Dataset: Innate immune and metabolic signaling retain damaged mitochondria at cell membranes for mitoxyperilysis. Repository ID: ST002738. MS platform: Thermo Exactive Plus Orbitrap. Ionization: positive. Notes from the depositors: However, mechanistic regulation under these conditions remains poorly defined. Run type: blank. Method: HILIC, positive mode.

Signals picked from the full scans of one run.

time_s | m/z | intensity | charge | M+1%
357 | 256.850 | 5.3e5 | 3 | 39
357 | 125.071 | 5.1e5 | - | -
357 | 121.063 | 4.2e5 | - | -
357 | 181.108 | 4.1e5 | - | -
357 | 243.134 | 3.9e5 | - | -
357 | 265.252 | 3.8e5 | - | -
357 | 154.097 | 3.4e5 | - | -
357 | 175.098 | 3.3e5 | - | -
357 | 69.045 | 3.3e5 | - | -
357 | 188.093 | 3.3e5 | - | -
357 | 148.087 | 3.2e5 | - | -
357 | 204.124 | 3.2e5 | - | -
357 | 152.045 | 3.0e5 | - | -
357 | 217.119 | 3.0e5 | - | -
357 | 166.108 | 2.9e5 | - | -
357 | 147.079 | 2.8e5 | - | -
357 | 84.044 | 2.7e5 | - | -
357 | 189.113 | 2.5e5 | - | -
357 | 299.293 | 2.4e5 | - | -
357 | 197.103 | 2.4e5 | - | -
357 | 229.119 | 2.3e5 | - | -
357 | 108.068 | 2.3e5 | - | -
357 | 238.154 | 2.3e5 | - | -
357 | 164.093 | 2.2e5 | - | -
357 | 220.119 | 2.1e5 | - | -
357 | 111.055 | 2.1e5 | - | -
357 | 93.045 | 2.1e5 | - | -
357 | 162.090 | 2.1e5 | - | -
357 | 206.103 | 2.0e5 | - | -
357 | 97.039 | 1.9e5 | - | -
357 | 326.268 | 1.9e5 | - | -
357 | 200.093 | 1.8e5 | - | -
357 | 256.130 | 1.8e5 | - | -
357 | 215.103 | 1.7e5 | - | -
357 | 237.221 | 1.7e5 | - | -
357 | 216.124 | 1.5e5 | - | -
357 | 203.104 | 1.5e5 | - | -
357 | 114.066 | 1.3e5 | - | -
357 | 258.145 | 1.2e5 | - | -
357 | 183.087 | 1.2e5 | - | -
357 | 191.092 | 1.2e5 | - | -
357 | 164.082 | 1.2e5 | - | -
357 | 147.066 | 1.1e5 | - | -
357 | 227.103 | 1.1e5 | - | -
357 | 123.066 | 1.0e5 | - | -
357 | 132.055 | 9.9e4 | - | -
357 | 219.210 | 9.9e4 | - | -
357 | 150.090 | 9.7e4 | - | -
357 | 159.066 | 9.2e4 | - | -
357 | 174.090 | 8.7e4 | - | -
357 | 339.361 | 8.4e4 | - | -
357 | 143.092 | 8.3e4 | - | -
357 | 268.130 | 8.3e4 | - | -
357 | 296.169 | 8.1e4 | - | -
357 | 162.077 | 8.1e4 | - | -
360 | 485.357 | 1.3e6 | 1 | 31
360 | 312.289 | 7.1e5 | - | -
360 | 177.113 | 3.1e5 | - | -
360 | 284.185 | 1.6e5 | - | -
360 | 247.241 | 1.2e5 | - | -
360 | 188.082 | 1.2e5 | - | -
360 | 213.184 | 9.3e4 | - | -
365 | 105.045 | 7.8e4 | - | -
367 | 136.050 | 8.9e4 | - | -
369 | 406.784 | 2.0e5 | - | -
369 | 438.378 | 8.0e4 | - | -
372 | 165.077 | 6.9e5 | - | -
372 | 102.074 | 1.2e5 | - | -
374 | 166.097 | 1.4e6 | 1 | 9
374 | 87.092 | 6.5e5 | - | -
374 | 112.087 | 4.8e5 | - | -
374 | 73.076 | 1.4e5 | - | -
374 | 140.118 | 1.1e5 | - | -
374 | 548.373 | 1.0e5 | - | -
374 | 365.917 | 9.7e4 | - | -
374 | 113.107 | 9.1e4 | - | -
374 | 154.122 | 8.3e4 | - | -
374 | 174.149 | 7.8e4 | - | -
374 | 249.156 | 7.7e4 | - | -
377 | 125.084 | 8.0e5 | - | -
377 | 526.360 | 5.8e5 | 2 | 50
377 | 351.242 | 4.3e5 | 3 | 77
377 | 298.200 | 1.6e5 | - | -
377 | 322.211 | 1.3e5 | - | -
377 | 183.101 | 1.2e5 | - | -
377 | 156.087 | 1.1e5 | - | -
377 | 144.138 | 1.0e5 | - | -
377 | 209.164 | 8.4e4 | - | -
377 | 199.144 | 8.4e4 | - | -
384 | 274.200 | 2.7e5 | - | -
386 | 213.159 | 8.8e5 | 1 | 12
386 | 188.141 | 7.0e5 | - | -
386 | 123.117 | 1.6e5 | - | -
386 | 133.065 | 1.2e5 | - | -
386 | 169.133 | 1.2e5 | - | -
389 | 215.175 | 7.1e5 | 1 | 12
389 | 164.139 | 1.3e5 | - | -
389 | 285.228 | 8.3e4 | - | -
389 | 316.146 | 7.6e4 | - | -
393 | 124.050 | 7.1e5 | - | -
